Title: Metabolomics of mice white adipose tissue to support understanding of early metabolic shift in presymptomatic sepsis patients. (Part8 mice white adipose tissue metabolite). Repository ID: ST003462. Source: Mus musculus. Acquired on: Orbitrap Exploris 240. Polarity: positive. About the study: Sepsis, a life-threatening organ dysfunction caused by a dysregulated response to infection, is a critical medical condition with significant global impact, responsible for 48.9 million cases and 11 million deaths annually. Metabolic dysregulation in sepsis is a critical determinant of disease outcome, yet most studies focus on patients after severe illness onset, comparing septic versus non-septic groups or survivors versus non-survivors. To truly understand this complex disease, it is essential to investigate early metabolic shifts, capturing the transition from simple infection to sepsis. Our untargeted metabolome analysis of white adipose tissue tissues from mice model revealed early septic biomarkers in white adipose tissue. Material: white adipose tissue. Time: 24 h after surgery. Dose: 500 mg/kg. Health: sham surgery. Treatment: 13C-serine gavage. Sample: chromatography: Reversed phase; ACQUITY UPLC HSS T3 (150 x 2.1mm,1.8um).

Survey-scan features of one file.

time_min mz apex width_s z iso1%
6.21 394.197 1.4e6 3 - -
6.21 371.716 1.1e6 3 - -
6.21 639.378 1.0e6 3 - -
6.21 540.315 8.3e5 3 2 59
6.21 293.117 8.2e5 3 - -
6.21 516.277 7.9e5 3 - -
6.21 639.211 7.9e5 4 3 99
6.21 685.378 7.8e5 3 2 66
6.21 449.795 7.6e5 3 - -
6.21 275.106 7.3e5 3 - -
6.21 637.042 7.0e5 3 - -
6.21 767.052 6.7e5 3 - -
6.21 548.325 6.6e5 3 - -
6.21 265.122 5.9e5 2 - -
6.21 546.037 5.7e5 3 - -
6.21 766.851 5.7e5 3 - -
6.21 569.312 5.6e5 3 2 78
6.21 243.134 5.5e5 3 - -
6.21 548.182 5.2e5 3 - -
6.21 546.180 5.2e5 3 - -
6.21 639.712 4.9e5 4 - -
6.21 639.044 4.7e5 3 - -
6.21 490.306 4.4e5 2 - -
6.21 462.890 4.3e5 3 - -
6.21 380.198 4.0e5 5 2 43
6.21 693.831 3.6e5 3 - -
6.21 767.253 3.5e5 3 - -
6.21 516.610 3.3e5 3 - -
6.21 764.449 3.2e5 4 - -
6.21 402.235 3.1e5 3 - -
6.21 171.114 2.9e5 5 - -
6.21 641.547 2.7e5 4 3 81
6.21 261.145 2.7e5 3 - -
6.21 766.650 2.6e5 3 - -
6.21 391.237 2.6e5 3 - -
6.21 395.226 2.5e5 3 - -
6.21 548.468 2.5e5 3 - -
6.21 641.714 2.3e5 3 - -
6.21 669.379 1.9e5 5 - -
6.21 378.202 1.9e5 3 - -
